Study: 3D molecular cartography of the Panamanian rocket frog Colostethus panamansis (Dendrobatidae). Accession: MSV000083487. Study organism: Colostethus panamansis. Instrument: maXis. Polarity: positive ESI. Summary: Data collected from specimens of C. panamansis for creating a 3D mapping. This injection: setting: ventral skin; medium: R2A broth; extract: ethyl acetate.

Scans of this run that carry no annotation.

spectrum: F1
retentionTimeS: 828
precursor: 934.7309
mz_values: [227.229,228.233,229.236,930.813,255.265,199.191,447.319,932.838,931.765,932.775,448.327]
intensity_values: [100.0,52.7,20.2,11.2,10.4,7.6,5.2,5.0,4.8,4.0,3.5]

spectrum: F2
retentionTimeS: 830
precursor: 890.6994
mz_values: [227.229,228.232,229.235,886.782,887.784,888.778]
intensity_values: [100.0,66.5,20.8,7.7,6.6,5.1]

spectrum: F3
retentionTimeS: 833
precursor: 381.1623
mz_values: [336.272,112.089,223.123,291.207,235.139,150.079,113.091,155.102,171.162,363.402,154.081,202.152,327.197,338.279,95.099,234.136,189.031,265.164,219.118,193.107,251.191,137.071]
intensity_values: [100.0,61.2,46.6,46.3,43.8,38.8,35.6,34.9,34.2,32.0,31.7,30.6,30.2,29.9,29.5,29.5,28.1,25.6,25.3,24.6,24.6,24.2]

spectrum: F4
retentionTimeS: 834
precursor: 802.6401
mz_values: [227.228,228.232,229.234]
intensity_values: [100.0,75.3,33.8]

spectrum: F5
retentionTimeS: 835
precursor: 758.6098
mz_values: [227.228,228.232,229.234,755.622,756.599]
intensity_values: [100.0,79.0,46.4,33.2,23.5]

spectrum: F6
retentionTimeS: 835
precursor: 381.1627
mz_values: [112.091,336.265,288.249,164.099,265.185,291.216,280.158,247.261,264.211,157.152,162.109,201.149,208.155,278.179,171.163,225.196,362.227,245.099,322.168,379.311,207.129,234.135]
intensity_values: [100.0,82.1,55.8,55.3,53.2,52.6,51.6,47.4,47.4,45.8,45.3,45.3,45.3,44.7,44.2,42.6,41.6,40.0,40.0,40.0,39.5,39.0]

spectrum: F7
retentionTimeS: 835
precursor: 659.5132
mz_values: [657.533,311.339,601.506,313.340,312.337,376.367,545.386,407.239,298.322,155.087,227.227,138.125,538.433,656.561,253.146,231.218,187.114,590.056,273.201,454.152,297.324,101.091]
intensity_values: [100.0,30.2,29.9,29.5,25.6,20.7,17.7,15.0,13.6,13.5,13.4,12.7,12.7,12.1,11.9,10.9,10.8,10.6,10.5,10.1,10.0,9.8]

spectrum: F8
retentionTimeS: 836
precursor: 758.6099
mz_values: [227.229,228.232,229.235]
intensity_values: [100.0,73.3,39.2]

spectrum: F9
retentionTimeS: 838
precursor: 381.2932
mz_values: [283.292,234.146,152.125,175.106,180.153,337.273,125.110,250.175,131.105,150.114,352.311,263.198,379.313,248.869,109.116,163.098,344.207,293.213,208.161,344.269,379.214,166.172]
intensity_values: [100.0,68.6,64.8,64.8,63.5,61.6,57.7,57.7,57.1,56.4,56.4,55.8,55.8,55.1,53.9,53.9,50.7,50.0,49.4,48.1,48.1,46.2]

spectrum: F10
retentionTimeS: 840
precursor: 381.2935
mz_values: [283.303,261.102,323.196,237.150,334.225,195.122,124.951,141.026,293.166,379.246,336.258,197.106,250.180,284.314,245.148,247.115,265.136,256.207,193.105,321.185,121.075]
intensity_values: [100.0,72.3,68.8,68.2,60.6,58.2,57.1,55.3,55.3,52.9,51.8,49.4,42.9,42.9,42.3,42.3,42.3,41.8,41.2,40.0,39.4]

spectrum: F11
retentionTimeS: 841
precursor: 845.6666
mz_values: [171.159,284.303,403.292,283.298,172.163,355.112,227.229,339.366,841.750,299.096,842.745,713.606,228.233,285.302,404.302,123.062,359.071,843.665,843.602,185.158,371.146,173.167]
intensity_values: [100.0,86.6,86.5,80.9,38.6,36.2,32.5,32.4,25.2,23.3,22.7,21.4,21.1,20.4,15.1,14.2,13.8,12.7,10.5,10.4,8.7,8.4]

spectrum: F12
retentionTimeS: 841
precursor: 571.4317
mz_values: [319.173,403.293,513.436,251.064,569.491,320.177,301.160,515.443,171.156,404.308,209.108,261.167,254.164,243.017,262.034,303.134,309.312,285.200,241.244,417.740,542.660,511.216]
intensity_values: [100.0,39.4,37.4,27.6,21.7,20.3,12.2,12.0,10.9,10.4,10.2,10.0,9.6,9.4,9.4,9.1,8.5,8.4,8.0,8.0,7.9,7.8]

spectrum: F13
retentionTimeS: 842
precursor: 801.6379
mz_values: [284.301,283.297,171.159,339.369,403.293,227.236,228.239,172.161,799.570,340.369,101.111,404.292,799.465,285.307,799.684,103.096,293.242,797.724,341.369,783.953,798.735,284.940]
intensity_values: [100.0,81.4,74.5,66.6,52.9,34.0,26.8,23.7,22.5,21.8,16.4,15.4,13.3,12.6,12.2,11.7,11.0,11.0,10.8,10.5,10.5,10.2]

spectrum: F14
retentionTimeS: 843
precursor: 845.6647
mz_values: [283.299,284.300,355.114,339.367,340.368,403.289,359.070,171.160,227.229,429.142,172.160,299.099,371.148,844.137,285.054,196.887,415.242,841.744,311.337,228.227,843.607,237.146]
intensity_values: [100.0,86.9,85.1,75.4,67.7,65.8,58.6,58.5,50.8,38.5,38.0,29.6,24.3,20.0,19.3,19.0,18.7,18.2,15.2,14.2,14.2,13.9]

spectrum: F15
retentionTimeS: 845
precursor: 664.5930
mz_values: [227.228,228.231]
intensity_values: [100.0,11.7]

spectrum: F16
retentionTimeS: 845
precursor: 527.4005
mz_values: [275.142,469.406,403.289,276.145,490.392,227.233,413.313,467.358,217.137,190.949,138.919,470.433,524.902,468.019,124.101,197.108,319.169,181.103,524.697,491.851,198.893,252.077]
intensity_values: [100.0,24.5,15.5,10.0,8.6,8.1,7.8,7.4,6.5,6.2,5.8,5.5,5.3,5.0,4.7,4.7,4.7,4.6,4.5,4.4,4.4,4.3]

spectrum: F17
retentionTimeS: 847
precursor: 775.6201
mz_values: [339.366,340.371,341.372,773.647]
intensity_values: [100.0,94.5,31.3,17.1]

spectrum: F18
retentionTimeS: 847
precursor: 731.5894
mz_values: [339.367,340.369,341.375]
intensity_values: [100.0,92.0,38.3]

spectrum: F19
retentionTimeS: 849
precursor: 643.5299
mz_values: [340.372]
intensity_values: [100.0]

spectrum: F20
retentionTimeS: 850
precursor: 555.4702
mz_values: [216.947,226.978,158.984]
intensity_values: [100.0,93.6,76.9]

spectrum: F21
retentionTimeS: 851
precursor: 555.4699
mz_values: [226.977,216.949,158.984,319.174]
intensity_values: [100.0,88.0,82.3,31.6]

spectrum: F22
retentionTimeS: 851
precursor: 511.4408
mz_values: [511.459]
intensity_values: [100.0]

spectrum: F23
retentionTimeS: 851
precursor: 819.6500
mz_values: [226.978,216.950,339.372,410.909,352.940,218.944,340.369,158.982,430.975,362.971,342.909,344.909,341.373,817.737,546.889,412.908,817.662,420.941]
intensity_values: [100.0,35.4,28.0,21.9,19.8,17.6,16.9,16.3,16.0,15.9,15.4,13.2,12.7,11.2,10.8,10.4,10.2,9.9]

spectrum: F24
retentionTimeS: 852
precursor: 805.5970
mz_values: [226.979,747.618,158.981,312.331,802.676,801.663,311.330,803.676]
intensity_values: [100.0,44.2,42.5,40.6,31.3,21.6,20.3,20.3]

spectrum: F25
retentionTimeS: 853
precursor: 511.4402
mz_values: [509.395,275.143,165.013]
intensity_values: [100.0,74.9,57.9]

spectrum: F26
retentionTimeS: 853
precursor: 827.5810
mz_values: [226.979,352.942,216.949,430.968,158.982,420.940,362.971,311.332,422.934,218.949,354.935,488.934,558.926,284.946,268.994,825.752,465.278,823.638,823.688]
intensity_values: [100.0,25.1,23.9,18.9,16.8,14.4,12.6,9.7,8.6,8.4,6.7,6.0,5.0,3.7,3.7,3.6,3.2,3.2,3.2]

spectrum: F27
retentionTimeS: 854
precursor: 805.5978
mz_values: [226.979,430.969,362.969,158.984,739.552,498.962,740.558,747.615,801.657,371.192,294.977,566.956,802.665,634.962,702.944,242.955,803.669,303.189,228.984,329.284,227.979,770.945]
intensity_values: [100.0,40.8,39.2,25.9,19.8,12.7,11.8,9.1,8.4,7.4,7.1,6.9,6.5,6.1,5.7,5.2,4.9,4.8,4.6,4.4,3.8,3.7]

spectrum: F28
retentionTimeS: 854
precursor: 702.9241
mz_values: [226.979,158.983,362.969,430.967,294.976,227.982,303.191]
intensity_values: [100.0,20.3,15.5,8.3,4.8,3.8,2.3]

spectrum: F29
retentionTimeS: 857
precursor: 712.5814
mz_values: [311.332,312.336,103.053,313.339]
intensity_values: [100.0,20.1,4.7,2.2]

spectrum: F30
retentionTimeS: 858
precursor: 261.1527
mz_values: [224.150,97.009,252.153,214.136,163.066,178.110,259.134,233.160,177.137,185.191,162.136,251.173,238.169,161.042,205.161,180.140,168.117,166.106]
intensity_values: [100.0,92.3,89.3,52.3,47.7,47.7,46.7,43.6,43.1,43.1,42.6,41.6,41.1,37.5,37.5,37.0,35.0,34.0]

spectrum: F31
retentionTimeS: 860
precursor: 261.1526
mz_values: [136.107,252.158,194.109,153.013,120.095,152.093,195.819,233.168,185.074,112.094,166.104,172.103,245.015,162.147,227.068,178.109,232.928,148.092,225.194,216.150,159.888,259.182]
intensity_values: [100.0,98.2,90.0,83.4,64.5,64.5,61.0,60.4,59.2,56.8,55.6,49.7,47.3,46.2,45.6,45.0,45.0,43.8,43.8,43.2,42.6,40.8]

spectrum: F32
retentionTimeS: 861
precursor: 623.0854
mz_values: [540.071,311.333,478.046,558.083,394.015,456.042,476.047,414.027,541.075,416.025,329.999,289.981,312.339,396.015,352.001,331.987,458.031,479.046,274.964,374.005,333.987,287.987]
intensity_values: [100.0,43.2,42.0,35.8,24.6,22.4,17.0,13.7,12.8,11.2,8.7,7.4,7.3,6.5,6.4,5.8,5.8,5.7,5.4,5.3,5.2,4.5]

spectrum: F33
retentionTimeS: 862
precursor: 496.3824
mz_values: [184.096,104.121,185.100,125.016,313.316,478.388,258.145,164.133,314.318]
intensity_values: [100.0,11.8,5.5,5.2,4.4,3.4,2.7,2.7,2.4]

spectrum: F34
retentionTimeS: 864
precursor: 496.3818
mz_values: [184.096,104.121,125.016,313.308,258.138,478.392,250.974,403.874,301.148,232.977,163.032,258.954,307.924,104.073]
intensity_values: [100.0,13.7,11.7,4.2,3.7,3.6,2.7,2.4,2.2,2.2,2.1,2.1,2.1,2.1]

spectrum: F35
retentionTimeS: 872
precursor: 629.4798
mz_values: [363.217,571.506,238.983,184.095,562.891,361.015,377.669,355.230,364.850,574.412,173.048,484.463,311.335,355.921,344.922,236.106,622.115,116.017,295.907,472.902,551.485,523.772]
intensity_values: [100.0,89.7,45.7,45.0,44.3,43.2,42.4,40.6,40.2,39.5,39.1,39.1,38.4,38.0,36.9,36.5,36.1,35.8,35.8,35.8,33.9,33.6]

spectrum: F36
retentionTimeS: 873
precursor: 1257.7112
mz_values: [155.091,213.141,141.070,331.174,111.057,367.207,205.131,231.149,125.077,271.191,156.089,339.173,235.148,199.115,217.137,191.116,243.152,214.139,117.108,293.201,1061.210,815.969]
intensity_values: [100.0,35.0,23.9,22.1,17.4,17.2,16.6,14.1,13.5,13.5,13.3,12.9,11.8,11.7,11.2,10.4,9.1,9.0,8.3,8.3,7.9,7.8]

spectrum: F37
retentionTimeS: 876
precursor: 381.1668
mz_values: [250.974,97.043,348.893,339.359,273.037,307.035,332.917,262.973,336.269,351.946,255.031,232.922,300.854,141.075,359.297,363.018,254.976,300.930,283.935,354.925,355.922,152.042]
intensity_values: [100.0,72.4,69.3,63.8,63.3,59.8,59.3,55.8,55.8,53.8,52.8,51.3,50.8,46.7,46.7,46.7,45.2,44.2,42.7,42.2,42.2,41.7]

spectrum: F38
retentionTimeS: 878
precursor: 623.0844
mz_values: [540.072,478.047,558.085,456.043,394.018,476.054,414.025,311.332,416.022,331.995,289.980,352.000,541.077,458.043,269.971,479.043,353.997,352.987,374.012,290.963,287.983,291.976]
intensity_values: [100.0,36.4,35.7,27.1,26.6,26.0,16.8,14.7,14.3,12.4,11.5,9.8,9.2,7.3,7.0,6.6,5.9,5.5,5.2,5.1,4.7,4.6]

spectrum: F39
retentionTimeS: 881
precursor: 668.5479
mz_values: [311.332,622.100,312.336,359.282,133.099,196.020,492.492,477.474,484.297,355.376,104.054,440.931,551.808,541.918,473.046,623.114,308.940,592.443,123.133,628.898,154.938,478.262]
intensity_values: [100.0,45.4,20.8,7.3,6.2,5.6,5.5,5.4,5.4,5.3,5.2,5.2,5.1,5.1,5.0,5.0,5.0,4.6,4.5,4.5,4.4,4.4]

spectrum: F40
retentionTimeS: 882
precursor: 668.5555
mz_values: [311.333,622.102,312.337,540.091,337.149,394.183,548.838,216.975,540.018,538.819,359.073,462.346,620.923,331.994,547.941,311.385,544.368,214.940,483.855,360.247,360.062,456.085]
intensity_values: [100.0,34.0,13.8,10.0,7.6,5.6,5.6,5.3,5.3,5.1,5.1,5.0,4.9,4.8,4.7,4.7,4.6,4.4,4.3,4.3,4.1,4.1]

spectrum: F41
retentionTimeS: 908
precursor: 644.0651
mz_values: [602.108,365.178,133.987,487.782,309.669,406.955,115.049,402.930,231.017,433.889,552.833,149.081,374.000,105.084,151.103,520.463,472.839,161.119,131.098,215.063,242.020,518.232]
intensity_values: [100.0,76.5,51.4,41.7,40.9,40.2,39.4,39.0,35.5,33.6,33.2,32.8,32.4,31.3,30.9,30.9,29.7,28.6,28.2,28.2,27.8,27.8]

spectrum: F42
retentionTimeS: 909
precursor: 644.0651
mz_values: [602.092,339.405,337.145,622.114,569.430,566.627,149.116,361.246,248.892,185.123,478.041,158.125,259.057,293.223,618.042,500.794,576.033,365.174,490.568,464.526,562.074,498.339]
intensity_values: [100.0,36.8,35.3,33.5,33.3,32.9,29.4,28.8,27.4,25.3,25.3,25.0,24.7,24.7,24.1,23.8,23.8,23.5,22.4,22.1,22.1,21.5]

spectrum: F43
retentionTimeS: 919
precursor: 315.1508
mz_values: [149.078,105.048,150.083,149.120,149.955,178.066,148.919,282.148,245.920,228.104,280.900,188.991,260.160,234.891,147.030,285.901,290.948,297.217]
intensity_values: [100.0,29.7,28.5,7.8,6.7,6.1,6.1,5.9,5.9,5.8,5.8,5.5,5.5,5.0,5.0,5.0,4.8,4.8]

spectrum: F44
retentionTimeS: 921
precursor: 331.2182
mz_values: [149.078,105.046,150.080,178.147,106.053,215.050,149.117,273.930,225.072,263.932,263.890,291.907,188.954,160.023,311.856,152.001,172.990,252.157,313.888,269.028,294.920,208.074]
intensity_values: [100.0,40.9,17.2,4.7,4.6,3.6,3.5,3.3,3.3,3.1,3.1,3.1,3.0,2.9,2.9,2.9,2.9,2.9,2.8,2.7,2.7,2.7]

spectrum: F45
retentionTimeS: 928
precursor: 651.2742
mz_values: [337.149,338.152,622.117,270.135,179.117,602.101,253.192,380.215,393.289,359.254,602.743,269.223,579.890,518.793,99.091,521.042,263.195,365.176,315.239,512.331,251.174,310.033]
intensity_values: [100.0,18.1,16.7,6.1,5.8,5.6,5.5,5.4,4.8,4.7,4.4,4.2,4.2,4.2,4.1,3.9,3.9,3.9,3.8,3.7,3.6,3.6]

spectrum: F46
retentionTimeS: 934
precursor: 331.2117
mz_values: [149.080,105.046,150.082,304.927,301.889,284.183,106.051,285.888,164.934,286.989,326.901,258.020,322.938,202.869,251.886,300.885,261.192,227.004,308.949,183.126]
intensity_values: [100.0,28.0,13.6,3.4,3.2,3.2,3.1,2.8,2.8,2.8,2.7,2.6,2.6,2.5,2.4,2.4,2.3,2.3,2.3,2.2]

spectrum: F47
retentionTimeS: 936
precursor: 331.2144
mz_values: [149.079,105.047,150.083,149.049,210.097,149.110,228.970,157.123,235.001,266.940,292.953,243.170,201.148,229.148,200.879,227.071,220.863,242.919,286.930,106.052,188.039,284.860]
intensity_values: [100.0,30.2,13.0,5.7,3.7,3.2,3.2,2.9,2.7,2.5,2.5,2.4,2.4,2.4,2.4,2.4,2.4,2.4,2.3,2.2,2.2,2.2]

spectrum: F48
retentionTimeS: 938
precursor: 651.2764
mz_values: [337.149,622.105,338.149,339.167,544.941,157.121,159.135,637.452,596.766,385.864,135.090,395.289,575.999,580.762,247.181,345.268,496.725,546.812,151.094,415.912,521.174,514.907]
intensity_values: [100.0,19.1,16.2,13.3,9.9,9.5,8.8,7.7,7.4,7.4,7.1,7.1,7.0,6.8,6.6,6.6,6.5,6.5,6.4,6.4,6.2,6.0]

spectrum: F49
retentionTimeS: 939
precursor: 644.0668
mz_values: [602.092,514.860,337.150,159.140,147.139,143.106,548.977,149.079,296.927,305.851,442.340,484.336,110.087,359.251,183.147,603.099,624.890,641.079,133.079,160.056,513.814,365.181]
intensity_values: [100.0,60.5,58.7,57.4,54.4,52.2,45.6,44.3,43.9,43.4,43.4,43.0,42.5,39.9,39.5,39.0,39.0,39.0,37.3,36.4,35.1,34.6]

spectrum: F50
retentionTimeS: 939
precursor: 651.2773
mz_values: [337.148,338.152,622.115,602.105,235.182,151.100,490.358,365.172,478.054,560.811,281.186,173.103,246.202,176.087,471.709,163.097,183.141,339.137,207.168,544.846,227.182,251.914]
intensity_values: [100.0,20.2,18.6,10.4,6.9,6.6,6.4,5.9,5.6,5.6,5.5,5.3,5.2,4.8,4.8,4.3,4.3,4.3,4.2,4.0,3.9,3.9]

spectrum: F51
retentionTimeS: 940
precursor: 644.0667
mz_values: [149.079,602.098,638.045,560.429,518.071,131.106,549.853,623.121,149.117,337.147,529.864,251.175,337.171,382.153,183.103,193.148,352.020,207.167,354.836,126.001,150.131,369.171]
intensity_values: [100.0,97.1,86.3,84.2,75.5,73.4,73.4,73.4,66.2,66.2,66.2,65.5,64.0,64.0,61.9,61.2,61.2,59.7,59.7,59.0,58.3,57.5]

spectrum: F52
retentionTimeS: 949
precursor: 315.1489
mz_values: [149.079,105.049,150.082,151.080,186.958,243.904,106.050,276.937,256.897,105.026,148.937,234.947,196.059,262.936,267.132,267.019]
intensity_values: [100.0,57.1,11.4,5.7,5.5,5.2,4.9,4.3,3.9,3.8,3.7,3.7,3.6,3.5,3.5,3.3]

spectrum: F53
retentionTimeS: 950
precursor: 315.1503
mz_values: [149.082,105.047,150.084,106.052,253.123,307.948,270.192,244.030,133.050,295.953,121.122,276.914,237.935,222.947,148.952,204.988]
intensity_values: [100.0,70.4,10.9,10.3,7.2,5.6,5.6,5.4,5.3,5.3,5.2,5.2,5.1,4.9,4.8,4.8]

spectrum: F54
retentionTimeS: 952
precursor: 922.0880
mz_values: [790.093,659.821,690.837,622.100,451.784,101.060,143.093,587.139,706.698,133.082,356.266,716.970,340.010,759.138,300.906,275.941,301.172,538.355,337.143,403.302,906.980,305.273]
intensity_values: [100.0,72.8,71.0,66.2,63.3,62.1,59.2,59.2,56.2,52.1,50.9,50.9,50.3,50.3,49.7,47.9,47.9,47.9,47.3,46.8,45.6,43.8]

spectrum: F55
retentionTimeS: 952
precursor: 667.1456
mz_values: [622.111,623.117,540.079,416.025,602.096,622.251,140.085,373.986,215.177,299.098,163.014,504.876,167.043,337.149,658.078,483.049]
intensity_values: [100.0,22.0,12.6,3.9,2.8,2.8,2.6,2.4,2.2,2.2,2.2,2.2,2.1,2.1,2.1,2.0]

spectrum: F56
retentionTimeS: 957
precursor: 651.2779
mz_values: [337.148,338.157,622.120,603.087,141.126,602.101,454.345,467.799,162.105,113.075,538.904,239.127,429.816,571.838,318.907,543.355,612.681,339.790,547.786,339.887,405.855,527.946]
intensity_values: [100.0,22.3,20.4,8.7,8.0,7.8,7.3,7.2,6.8,6.7,6.1,6.0,6.0,5.7,5.4,5.4,5.3,5.2,5.2,5.1,4.9,4.9]

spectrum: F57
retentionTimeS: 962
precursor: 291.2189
mz_values: [249.218,250.226,95.101,149.043,256.860,188.105,288.916,147.071,233.177,219.158,251.166,233.151,224.933,203.174,179.130,139.112,230.044]
intensity_values: [100.0,19.2,11.3,9.8,8.6,7.8,7.5,7.4,7.4,7.1,6.7,6.6,5.6,5.5,5.4,5.4,5.2]

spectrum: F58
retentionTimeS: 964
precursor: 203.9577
mz_values: [167.937,168.946,185.955,184.982,186.950,114.977,130.940,166.968,184.934,144.100,201.966,130.970,187.953,150.864,98.951,176.963]
intensity_values: [100.0,79.1,46.1,28.0,25.3,23.6,22.7,17.8,17.1,15.9,14.4,13.5,13.1,12.8,12.3,10.7]

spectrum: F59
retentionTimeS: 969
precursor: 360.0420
mz_values: [163.097,105.047,149.079,164.100,131.996,291.743,296.036,340.963,178.024,325.830,333.062,277.018,298.889,327.042,259.069,204.985,186.963,244.931,344.057,335.943,282.051,240.043]
intensity_values: [100.0,40.2,32.1,17.0,9.9,6.8,6.6,6.6,6.5,6.3,6.0,6.0,5.9,5.9,5.8,5.7,5.6,5.6,5.5,5.4,5.3,5.2]

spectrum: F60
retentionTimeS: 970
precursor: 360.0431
mz_values: [163.098,105.045,164.105,149.079,298.042,106.051,301.344,209.011,109.077,320.902,159.045,250.890,273.113,315.942,351.025,221.142,210.010,271.056,307.788,190.951]
intensity_values: [100.0,18.5,15.7,15.3,8.7,7.2,6.2,6.1,5.7,5.5,5.2,4.6,4.6,4.5,4.5,4.4,4.3,4.2,4.2,4.0]

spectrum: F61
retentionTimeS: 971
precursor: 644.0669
mz_values: [602.100,365.191,582.104,331.698,337.159,211.112,503.742,372.023,381.164,448.931,482.801,151.096,549.551,603.096,149.079,332.005]
intensity_values: [100.0,56.3,44.8,35.1,34.7,34.0,32.8,32.1,31.3,29.8,29.8,29.5,29.5,28.4,27.2,27.2]

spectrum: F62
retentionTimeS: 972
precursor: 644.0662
mz_values: [149.076,602.094,638.055,603.100,337.145,395.215,533.139,542.076,352.006,105.044,314.948,591.737,487.824,582.107,450.183,461.977]
intensity_values: [100.0,73.6,70.1,52.1,40.5,33.8,33.8,33.1,32.7,28.5,27.5,27.1,26.1,25.4,24.6,23.2]

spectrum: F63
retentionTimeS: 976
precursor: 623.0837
mz_values: [540.077,478.052,558.091,394.023,476.057,456.047,331.998,414.032,541.082,416.026,352.005,289.983,126.009,458.044,479.057,374.013,354.002,290.965,396.020,333.993,330.003,291.977]
intensity_values: [100.0,38.9,35.2,24.1,23.2,20.2,15.0,14.9,14.8,13.1,9.3,7.1,5.9,5.6,5.6,5.3,5.1,5.1,5.0,4.8,4.8,4.8]
